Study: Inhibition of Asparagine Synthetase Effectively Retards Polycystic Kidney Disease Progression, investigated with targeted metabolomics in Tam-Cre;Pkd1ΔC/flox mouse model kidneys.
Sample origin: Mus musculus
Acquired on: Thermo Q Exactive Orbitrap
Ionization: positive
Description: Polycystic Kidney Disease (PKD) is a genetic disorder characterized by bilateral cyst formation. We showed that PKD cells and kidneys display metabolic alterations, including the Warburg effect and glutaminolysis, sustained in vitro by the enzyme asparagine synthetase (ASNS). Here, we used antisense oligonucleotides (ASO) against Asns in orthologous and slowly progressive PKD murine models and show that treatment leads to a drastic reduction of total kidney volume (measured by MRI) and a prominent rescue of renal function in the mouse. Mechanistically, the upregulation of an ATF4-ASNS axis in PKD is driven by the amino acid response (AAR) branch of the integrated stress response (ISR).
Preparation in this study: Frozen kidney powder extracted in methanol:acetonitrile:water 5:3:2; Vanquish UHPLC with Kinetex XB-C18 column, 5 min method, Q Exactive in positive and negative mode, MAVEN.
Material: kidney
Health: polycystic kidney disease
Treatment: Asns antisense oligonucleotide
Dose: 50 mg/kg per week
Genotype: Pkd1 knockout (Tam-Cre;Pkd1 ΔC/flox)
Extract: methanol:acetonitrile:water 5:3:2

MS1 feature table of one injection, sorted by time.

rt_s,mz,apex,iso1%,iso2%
116,181.988,7.1e4,-,-
116,131.534,1.1e6,-,-
116,184.986,8.2e5,-,-
116,145.122,8.1e5,-,-
116,156.991,5.3e5,-,-
116,113.017,5.2e5,-,-
116,109.522,4.9e5,-,-
116,139.988,4.8e5,-,-
116,115.964,4.7e5,-,-
116,306.137,3.0e5,-,-
116,300.199,2.7e5,-,-
116,285.076,2.2e5,-,-
116,112.528,2.0e5,-,-
116,285.066,1.8e5,-,-
116,89.008,1.8e5,-,-
116,89.060,1.5e5,-,-
116,349.258,1.3e5,-,-
116,132.035,1.2e5,-,-
116,313.237,1.2e5,-,-
116,310.162,1.1e5,-,-
116,371.240,9.1e4,-,-
116,202.016,8.6e4,-,-
116,241.107,8.3e4,-,-
116,331.248,8.2e4,-,-
116,151.056,7.8e4,-,-
116,180.990,7.8e4,-,-
116,157.122,7.7e4,-,-
116,142.123,7.3e4,-,-
116,226.217,6.9e4,-,-
117,231.076,9.8e5,15,-
117,212.164,5.8e5,-,-
117,230.175,5.0e5,-,-
117,107.070,4.5e5,-,-
117,450.176,1.7e5,-,-
117,288.181,1.5e5,-,-
117,257.136,1.5e5,-,-
117,252.157,1.5e5,-,-
117,112.967,9.5e4,-,-
117,101.096,7.4e4,-,-
117,178.991,6.9e4,-,-
117,367.209,4.9e5,26,-
117,292.158,2.1e5,-,-
117,175.090,8.7e4,-,-
117,379.243,7.5e4,-,-
117,383.204,7.1e4,-,-
117,318.279,4.8e5,26,-
117,496.273,3.4e5,32,-
117,327.217,3.1e5,-,-
117,514.283,2.2e5,26,-
117,207.159,2.1e5,-,-
117,211.169,2.0e5,-,-
117,570.356,1.8e5,-,-
117,114.017,1.5e5,-,-
117,344.153,1.2e5,-,-
117,165.991,1.1e5,-,-
117,242.175,8.5e4,-,-
117,143.959,7.8e4,-,-
117,329.194,7.4e4,-,-
117,108.023,7.2e4,-,-
117,186.981,3.0e5,-,-
117,512.822,2.1e5,-,-
117,538.387,1.7e5,-,-
117,251.161,1.6e5,-,-
117,100.014,1.6e5,-,-
117,313.285,1.4e5,-,-
117,347.222,1.3e5,-,-
117,209.013,1.3e5,-,-
117,535.838,1.0e5,-,-
117,153.993,7.7e4,-,-
117,424.759,7.5e4,-,-
118,111.522,7.6e5,-,-
118,342.264,3.8e5,33,-
118,207.018,2.9e5,-,-
118,386.290,2.2e5,-,-
118,214.144,1.2e5,-,-
118,178.086,1.1e5,-,-
118,233.078,1.0e5,-,-
118,155.993,8.8e4,-,-
118,153.127,8.0e4,-,-
118,109.023,6.0e5,-,-
118,482.324,4.2e5,25,-
118,232.137,3.0e5,-,-
118,120.026,1.4e5,-,-
118,202.144,1.3e5,-,-
118,129.128,1.3e5,-,-
118,143.107,1.1e5,-,-
118,140.996,1.0e5,-,-
118,407.203,9.2e4,-,-
118,349.238,8.5e4,-,-
118,183.078,7.4e5,-,-
118,132.531,3.7e5,-,-
118,240.232,2.1e5,-,-
118,90.008,1.4e5,-,-
118,271.275,1.1e5,-,-
118,248.128,7.3e4,-,-
119,363.217,7.2e5,22,-
119,216.196,4.0e5,-,-
119,200.164,2.7e5,-,-
119,141.983,2.0e5,-,-
119,318.300,1.9e5,-,-
119,316.285,1.6e5,-,-
119,124.087,1.5e5,-,-
119,378.242,1.3e5,-,-
119,361.201,1.0e5,-,-
119,186.222,1.1e6,11,-
119,85.076,3.3e5,-,-
119,285.290,3.0e5,-,-
119,318.137,2.1e5,-,-
119,328.142,2.0e5,-,-
119,348.326,1.8e5,-,-
119,130.050,1.8e5,-,-
119,384.296,1.8e5,-,-
119,415.233,1.2e5,-,-
119,455.226,1.2e5,-,-
119,459.031,9.8e4,-,-
119,298.144,8.8e4,-,-
119,296.146,5.9e5,24,-
119,272.258,5.9e5,-,-
119,518.322,4.1e5,23,-
119,412.306,2.2e5,-,-
119,351.017,2.2e5,-,-
119,77.999,2.1e5,-,-
119,389.251,1.8e5,-,-
119,367.269,1.7e5,-,-
119,424.260,1.6e5,-,-
119,152.995,1.2e5,-,-
119,664.455,1.1e5,-,-
119,389.727,1.0e5,-,-
119,198.185,1.0e5,-,-
119,316.660,9.1e4,-,-
119,152.016,8.8e4,-,-
119,367.173,8.3e4,-,-
119,362.217,8.3e4,-,-
119,321.298,7.8e4,-,-
119,180.175,7.7e4,-,-
119,538.281,7.7e4,-,-
119,516.299,9.3e5,28,-
119,405.285,7.9e5,23,-
119,546.355,7.3e5,33,-
119,266.173,5.4e5,12,-
119,315.134,2.6e5,-,-
119,207.124,1.9e5,-,-
119,480.278,1.7e5,34,-
119,568.340,1.7e5,-,-
119,503.296,1.5e5,-,-
119,90.008,1.3e5,-,-
119,369.263,1.2e5,-,-
119,246.170,8.8e4,-,-
119,378.744,8.1e4,-,-
119,570.218,7.8e4,-,-
119,392.279,7.3e4,-,-
120,427.267,1.4e6,21,-
120,368.279,9.7e5,30,-
120,387.274,7.7e5,21,-
120,498.289,5.4e5,22,-
120,89.619,5.3e5,-,-
120,508.376,3.5e5,32,-
120,151.112,3.1e5,-,-
120,388.306,3.1e5,-,-
120,533.326,2.1e5,33,-
120,167.999,1.2e5,-,-
120,266.284,8.9e4,-,-
120,271.060,8.1e4,-,-
120,702.563,7.1e5,-,-
120,320.295,3.7e5,-,-
120,422.311,3.4e5,27,-
120,130.533,3.2e5,-,-
120,576.301,1.6e5,-,-
120,135.081,1.5e5,-,-
120,421.265,1.0e5,-,-
120,526.313,1.0e5,-,-
120,108.518,9.2e4,-,-
120,462.267,7.8e4,-,-
120,183.102,7.7e4,-,-
120,177.149,7.0e4,-,-
120,765.562,4.6e5,-,-
120,200.237,2.9e5,-,-
120,346.310,2.6e5,-,-
120,678.471,2.2e5,32,-
120,199.130,1.9e5,-,-
120,119.014,1.8e5,-,-
120,440.313,1.3e5,-,-
120,377.228,1.3e5,-,-
120,690.471,1.0e5,-,-
120,299.183,9.8e4,-,-
120,126.972,9.6e4,-,-
120,256.154,8.8e4,-,-
120,385.274,8.0e4,-,-
120,408.257,7.9e4,-,-
120,344.279,1.7e6,24,-
120,431.249,4.1e5,-,-
120,423.758,2.7e5,-,-
120,99.014,2.4e5,-,-
120,387.358,1.8e5,-,-
120,432.763,1.6e5,-,-
120,180.102,1.2e5,-,-
120,336.278,9.7e4,-,-
120,391.243,9.3e4,-,-
120,256.263,8.0e4,-,-
121,223.988,4.9e5,-,-
121,420.764,2.1e5,-,-
121,342.780,2.0e5,-,-
121,315.178,1.2e5,-,-
121,339.010,1.1e5,-,-
121,258.170,9.2e4,-,-
121,212.237,8.2e4,-,-
121,415.763,7.2e4,-,-
121,298.274,1.1e6,18,-
121,280.263,2.0e5,-,-
121,407.756,1.8e5,-,-
121,703.566,1.5e5,-,-
121,566.345,8.7e4,-,-
121,786.507,7.2e4,-,-
121,429.217,6.3e5,28,-
121,423.289,5.7e5,20,-
121,438.321,1.3e5,-,-
121,812.543,1.1e5,-,-
121,690.563,1.0e5,-,-
121,402.735,9.1e4,-,-
121,422.750,7.3e4,-,-
121,764.558,7.7e5,-,-
121,89.619,7.5e5,-,-
121,214.253,7.1e5,16,-
121,414.321,4.1e5,-,-
121,186.131,3.8e5,-,-
121,526.293,3.5e5,30,-
121,345.206,3.5e5,24,-
121,213.142,2.3e5,-,-
121,244.137,1.8e5,-,-
121,351.283,1.6e5,-,-
121,759.638,1.4e5,-,-
121,227.201,8.5e4,-,-
122,724.528,1.3e6,49,-
122,780.554,6.0e5,61,-
122,394.295,5.6e5,32,-
122,124.087,3.3e5,-,-
122,258.206,2.6e5,-,-
122,376.175,2.1e5,-,-
122,359.149,1.6e5,-,-
122,272.295,1.5e5,-,-
122,243.159,1.1e5,-,-
122,371.316,1.0e5,-,-
122,342.189,1.0e5,-,-
122,213.110,9.0e4,-,-
122,705.591,8.9e4,-,-
122,430.250,8.8e4,-,-
122,214.180,5.3e5,17,-
122,502.293,4.7e5,-,-
122,240.232,3.8e5,-,-
122,342.278,3.7e5,-,-
122,276.269,3.7e5,-,-
122,130.522,2.5e5,-,-
122,689.559,2.4e5,-,-
122,442.337,2.3e5,-,-
122,365.277,2.2e5,-,-
122,415.261,1.5e5,-,-
122,675.544,1.1e5,-,-
122,438.298,1.1e5,-,-
122,418.748,1.0e5,-,-
122,240.196,9.0e4,-,-
122,425.311,7.8e4,-,-
122,153.127,7.7e4,-,-
122,795.573,6.9e4,-,-
122,790.575,9.4e5,56,-
122,430.748,7.9e5,20,-
122,792.554,4.5e5,42,-
122,583.255,4.4e5,33,-
122,744.591,3.5e5,47,-
122,317.196,2.3e5,-,-
122,227.164,2.0e5,-,-
122,813.685,1.8e5,51,-
122,447.293,1.5e5,-,-
122,99.081,1.3e5,-,-
122,752.550,1.1e5,-,-
122,184.073,1.1e5,-,-
122,606.413,9.8e4,-,-
122,166.086,9.5e4,-,-
122,347.314,8.8e4,-,-
122,77.952,8.3e4,-,-
122,807.524,7.7e4,-,-
122,271.227,7.7e4,-,-
122,197.154,7.5e4,-,-
122,662.440,7.1e4,-,-
123,295.227,1.5e6,17,-
123,768.554,1.2e6,49,-
123,834.601,1.1e6,-,-
123,758.570,9.5e5,49,-
123,784.586,7.6e5,-,-
123,318.300,7.6e5,20,45
123,580.361,4.5e5,32,-
123,88.066,2.8e5,-,-
123,228.269,2.5e5,-,-
123,213.600,2.2e5,-,-
123,84.510,2.1e5,-,-
123,87.401,2.0e5,-,-
123,81.619,1.9e5,-,-
123,718.575,1.6e5,-,-
123,88.178,1.2e5,-,-
123,774.543,1.2e5,-,-
123,358.295,1.1e5,-,-
123,369.352,1.0e5,-,-
123,351.785,9.2e4,-,-
123,87.512,8.2e4,-,-
123,754.538,7.4e4,-,-
123,742.575,7.2e4,-,-
123,782.570,1.7e6,48,-
123,440.337,1.1e6,28,-
123,299.110,1.1e6,12,-
123,353.230,8.5e5,17,-
123,277.128,7.8e5,12,-
123,650.439,7.6e5,34,8
123,313.237,7.1e5,19,-
123,746.607,4.1e5,-,-
123,731.607,2.8e5,55,-
123,544.340,2.4e5,43,-
123,608.392,2.2e5,-,-
123,203.091,1.9e5,-,-
123,322.186,1.4e5,-,-
123,294.155,1.4e5,-,-
123,277.216,1.2e5,-,-
123,234.114,9.8e4,-,-
123,433.265,9.8e4,-,-
123,676.547,8.8e4,-,-
123,737.579,8.5e4,-,-
123,108.518,7.7e4,-,-
123,230.175,7.3e4,-,-
123,81.731,7.2e4,-,-
123,302.305,1.1e6,21,-
123,427.266,2.8e5,27,-
123,387.274,2.2e5,-,-
123,311.162,1.7e5,-,-
123,157.050,1.6e5,-,-
123,815.700,1.1e5,-,-
123,766.567,9.9e4,-,-
123,131.093,7.6e4,-,-
123,329.316,1.3e6,28,-
123,405.285,5.0e5,26,-
123,188.071,3.0e5,-,-
123,347.222,2.3e5,-,-
123,464.337,1.7e5,-,-
123,806.531,1.6e5,-,-
123,331.675,1.1e5,-,-
123,552.331,9.8e4,-,-
123,692.430,9.5e4,-,-
123,342.373,8.4e4,-,-
124,546.353,1.4e6,27,7
124,310.162,9.1e5,34,-
124,258.279,4.3e5,-,-
124,330.675,2.7e5,-,-
124,811.669,1.7e5,-,-
124,763.595,1.3e5,-,-
124,320.167,1.2e5,-,-
124,289.649,1.2e5,-,-
124,199.169,1.0e5,-,-
124,195.138,1.0e5,-,-
124,757.622,8.6e4,-,-
124,562.327,7.0e4,-,-
124,202.078,9.9e5,-,-
124,124.086,2.8e5,-,-
124,99.014,2.1e5,-,-
124,297.146,1.8e5,-,-
124,155.107,1.4e5,-,-
124,131.094,1.2e5,-,-
124,223.096,1.2e5,-,-
124,312.160,8.8e4,-,-
124,537.315,3.3e5,70,-
124,211.133,2.7e5,-,-
124,290.284,1.1e5,-,-
124,306.654,1.0e5,-,-
124,506.359,9.1e4,-,-
124,225.196,8.5e4,-,-
124,551.833,8.2e4,-,-
124,181.159,7.5e4,-,-
124,214.253,6.6e5,14,-
124,523.300,3.8e5,61,-
124,785.589,3.4e5,-,-
124,136.022,2.6e5,-,-
124,317.660,2.6e5,32,-
124,719.571,1.8e5,27,-
124,149.023,1.6e5,-,-
124,478.328,1.5e5,47,-
124,331.177,1.4e5,-,-
124,295.149,1.3e5,-,-
124,275.633,1.1e5,-,-
124,812.672,1.0e5,-,-
124,318.658,9.1e4,-,-
124,772.585,9.1e4,-,-
124,124.336,7.9e4,-,-
124,163.991,7.3e4,-,-
124,771.609,7.2e4,-,-
125,282.279,1.1e6,24,-
125,446.327,9.9e5,35,-
125,89.619,8.6e5,-,-
125,316.660,5.6e5,31,-
125,819.610,4.9e5,-,-
125,676.419,2.1e5,22,82
125,726.534,1.6e5,-,-
125,534.295,1.6e5,-,-
125,289.139,9.2e4,-,-
125,858.599,7.8e4,-,-
